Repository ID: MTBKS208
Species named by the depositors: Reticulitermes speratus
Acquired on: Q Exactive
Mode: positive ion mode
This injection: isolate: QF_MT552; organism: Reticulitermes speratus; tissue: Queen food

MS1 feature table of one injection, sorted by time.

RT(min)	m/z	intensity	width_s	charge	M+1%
28.60	360.9905	1.1e5	14	-	-
28.67	490.3176	4.3e4	31	-	-
28.70	304.3041	1.3e5	45	-	-
28.70	302.1602	4.2e4	74	-	-
28.73	460.2911	4.2e4	146	-	-
28.76	262.1651	5.3e4	124	-	-
28.79	496.5088	1.5e5	12	1	36
28.82	429.3727	2.7e5	10	1	38
28.82	348.1656	6.0e4	25	-	-
28.85	304.1964	1.1e5	12	-	-
28.85	425.3626	7.4e4	37	1	30
28.85	287.2380	7.1e4	31	-	-
28.85	450.2335	5.0e4	190	-	-
28.88	615.4864	1.2e5	12	1	53
28.93	304.2628	1.8e5	31	-	-
28.96	533.3405	7.4e4	14	-	-
28.96	490.2650	5.6e4	49	-	-
28.96	330.1907	4.2e4	51	-	-
28.98	666.4286	1.8e5	11	1	46
28.98	649.4016	5.5e4	9	-	-
28.98	550.3225	4.3e4	12	-	-
29.02	494.2965	4.2e4	16	-	-
29.05	449.3602	2.7e5	11	1	34
29.05	465.3341	1.0e5	13	-	-
29.05	454.2649	6.2e4	23	-	-
29.05	304.2818	5.3e4	83	-	-
29.05	482.2597	4.7e4	102	-	-
29.08	377.3201	8.0e4	7	-	-
29.08	972.5084	5.5e4	16	-	-
29.11	526.5198	1.5e5	17	1	42
29.14	237.1120	4.7e4	13	-	-
29.14	488.0875	4.4e4	19	-	-
29.17	276.1439	6.4e4	35	-	-
29.17	292.1751	6.0e4	75	-	-
29.17	360.2015	5.9e4	87	-	-
29.17	566.5506	5.9e4	18	-	-
29.17	504.2808	4.4e4	114	-	-
29.20	287.2049	9.1e4	69	-	-
29.20	453.2066	9.0e4	221	-	-
29.20	287.2378	6.4e4	33	-	-
29.20	359.0285	6.1e4	9	-	-
29.20	458.4206	5.8e4	18	-	-
29.20	385.2205	4.4e4	218	-	-
29.23	489.1464	2.2e5	9	1	41
29.23	449.1153	1.5e5	9	-	-
29.23	304.2246	1.1e5	10	-	-
29.23	251.0370	8.0e4	382	-	-
29.23	688.2007	6.2e4	22	-	-
29.23	624.2362	6.2e4	24	-	-
29.23	332.2792	4.8e4	28	-	-
29.23	334.2219	4.5e4	35	-	-
29.23	269.1749	4.4e4	43	-	-
29.23	404.1916	4.3e4	36	-	-
29.23	270.0680	4.2e4	61	-	-
29.26	712.4704	1.2e5	12	1	50
29.26	249.1847	5.5e4	53	-	-
29.26	304.2029	5.4e4	19	-	-
29.26	462.2695	5.0e4	62	-	-
29.29	447.3470	2.5e5	12	1	29
29.29	696.4755	2.3e5	12	-	-
29.29	357.3840	1.6e5	12	-	-
29.29	400.4149	9.7e4	8	-	-
29.29	379.2490	5.9e4	50	-	-
29.29	388.2329	4.7e4	166	-	-
29.29	454.2649	4.5e4	167	-	-
29.33	705.7231	1.1e5	8	-	-
29.36	731.7392	1.4e5	8	-	-
29.36	349.3465	7.3e4	9	-	-
29.36	525.3479	6.5e4	8	-	-
29.36	336.2380	4.4e4	194	-	-
29.39	343.1735	5.7e4	17	-	-
29.39	678.5075	5.0e4	9	-	-
29.39	697.5255	4.5e4	9	-	-
29.45	304.2717	1.4e5	362	-	-
29.45	304.1866	1.3e5	30	-	-
29.54	990.6679	2.4e5	8	1	72
29.54	450.2699	7.9e4	172	-	-
29.54	496.5090	6.2e4	22	-	-
29.54	400.3784	5.1e4	45	-	-
29.54	652.4117	4.7e4	64	-	-
29.54	329.1208	4.3e4	105	-	-
29.54	484.2748	4.2e4	13	-	-
29.54	474.2699	4.2e4	44	-	-
29.58	367.3362	7.2e4	45	-	-
29.64	394.2435	4.6e4	172	-	-
29.69	679.4489	1.8e5	11	1	39
29.69	626.2156	1.1e5	9	-	-
29.69	432.2230	4.4e4	62	-	-
29.69	552.4988	4.2e4	7	-	-
29.73	527.8592	2.6e5	6	-	-
29.73	360.9906	1.9e5	6	-	-
29.73	696.4757	1.1e5	15	-	-
29.73	426.3940	4.6e4	50	-	-
29.73	223.9884	4.6e4	48	-	-
29.73	404.2645	4.3e4	35	-	-
29.76	666.4288	4.4e4	12	-	-
29.80	304.3093	1.4e5	50	-	-
29.80	304.2981	9.7e4	22	-	-
29.80	297.2422	4.2e4	9	-	-
29.83	649.4019	9.2e4	12	1	52
29.83	287.0742	5.2e4	23	-	-
29.83	366.2123	5.0e4	45	-	-
29.89	704.5231	1.4e5	10	1	46
29.89	633.4968	5.9e4	8	-	-
29.92	617.5019	2.6e5	12	1	39
29.92	304.2924	6.0e4	58	-	-
29.96	378.9780	2.6e5	10	-	-
29.96	362.9909	2.5e5	8	-	-
29.96	393.0655	1.3e5	14	-	-
29.96	350.9823	1.1e5	12	-	-
29.96	364.9865	9.5e4	8	-	-
29.96	359.9469	8.7e4	12	-	-
29.96	377.0185	8.1e4	16	-	-
29.96	1226.8077	7.4e4	8	-	-
29.96	254.2115	7.3e4	107	-	-
29.96	304.3153	6.8e4	19	-	-
29.96	304.2819	5.2e4	46	-	-
29.99	366.3728	1.4e5	12	-	-
29.99	224.1281	4.3e4	83	-	-
30.03	437.3605	9.6e4	8	-	-
30.03	432.4050	4.7e4	10	-	-
30.03	499.3304	4.7e4	10	-	-
30.06	744.5629	1.1e5	11	1	52
30.09	490.3175	4.4e4	23	-	-
30.15	647.4227	2.1e5	11	1	46
30.15	698.4543	5.2e4	12	-	-
30.15	269.2111	4.4e4	11	-	-
30.22	304.1877	1.8e5	12	-	-
30.22	304.3038	1.4e5	31	-	-
30.22	730.5384	1.3e5	12	-	-
30.22	304.3134	9.5e4	10	-	-
30.25	380.2277	7.6e4	33	-	-
30.31	689.5593	1.4e5	11	1	47
30.35	516.4259	1.1e5	11	1	46
30.37	287.2380	8.2e4	50	-	-
30.37	401.2620	7.3e4	19	-	-
30.40	304.2979	1.0e5	23	-	-
30.45	550.3227	5.0e4	29	-	-
30.64	304.1871	1.0e5	20	-	-
30.64	350.1810	4.8e4	108	-	-
30.64	508.2756	4.2e4	62	-	-
30.66	279.0935	5.8e4	41	-	-
30.70	840.5596	4.5e4	8	-	-
30.74	527.8592	2.5e5	14	-	-
30.74	378.9779	1.5e5	10	-	-
30.74	304.2925	5.0e4	31	-	-
30.77	385.3464	1.2e5	12	1	33
30.77	659.5131	5.5e4	9	-	-
30.77	404.1911	4.5e4	26	-	-
30.80	718.5389	1.1e5	17	1	46
30.80	340.0631	5.7e4	142	-	-
30.80	510.2911	5.5e4	61	-	-
30.80	420.3192	5.2e4	74	-	-
30.83	688.4918	9.3e4	7	-	-
30.83	689.5595	6.6e4	13	-	-
30.83	468.3046	5.8e4	14	-	-
30.89	304.1912	1.1e5	31	-	-
30.89	321.2059	5.3e4	141	-	-
30.93	360.9906	1.6e5	10	-	-
30.93	378.9779	1.3e5	12	-	-
30.93	354.3728	1.0e5	10	-	-
30.93	393.0656	8.3e4	12	-	-
30.93	359.9935	4.2e4	24	-	-
30.97	902.5763	2.4e5	10	1	53
30.97	610.5774	7.8e4	10	-	-
30.97	350.9821	5.9e4	12	-	-
30.97	396.2230	4.6e4	61	-	-
31.00	287.2375	7.2e4	33	-	-
31.00	260.1491	5.6e4	23	-	-
31.03	225.1022	4.8e4	46	-	-
31.06	446.2751	4.3e4	70	-	-
31.09	658.5261	2.4e5	11	1	35
31.09	447.3467	7.5e4	13	-	-
31.09	354.1153	4.9e4	26	-	-
31.09	640.5877	4.2e4	23	-	-
31.12	304.2983	1.0e5	48	-	-
31.12	883.5309	8.2e4	9	-	-
31.12	348.1655	5.1e4	38	-	-
31.15	719.5419	4.4e4	11	-	-
31.18	790.2485	5.4e4	11	-	-
31.18	272.1489	4.2e4	91	-	-
31.21	688.4915	2.4e5	11	1	41
31.25	738.4860	1.1e5	10	1	46
31.25	304.3076	9.7e4	15	-	-
31.25	304.1948	8.0e4	19	-	-
31.25	287.2376	8.0e4	47	-	-
31.25	478.2650	4.9e4	68	-	-
31.25	424.2178	4.3e4	47	-	-
31.28	304.2768	8.4e4	297	-	-
31.28	297.2423	4.1e4	36	-	-
31.31	696.5414	8.4e4	13	-	-
31.31	520.3330	5.5e4	100	-	-
31.31	533.3407	5.2e4	54	-	-
31.34	287.1858	5.6e4	332	-	-
31.37	422.2387	5.4e4	105	-	-
31.41	676.4914	2.1e5	11	1	33
31.41	304.1922	9.3e4	23	-	-
31.41	409.3830	5.6e4	19	-	-
31.41	302.2335	4.4e4	98	-	-
31.44	237.1638	4.8e4	76	-	-
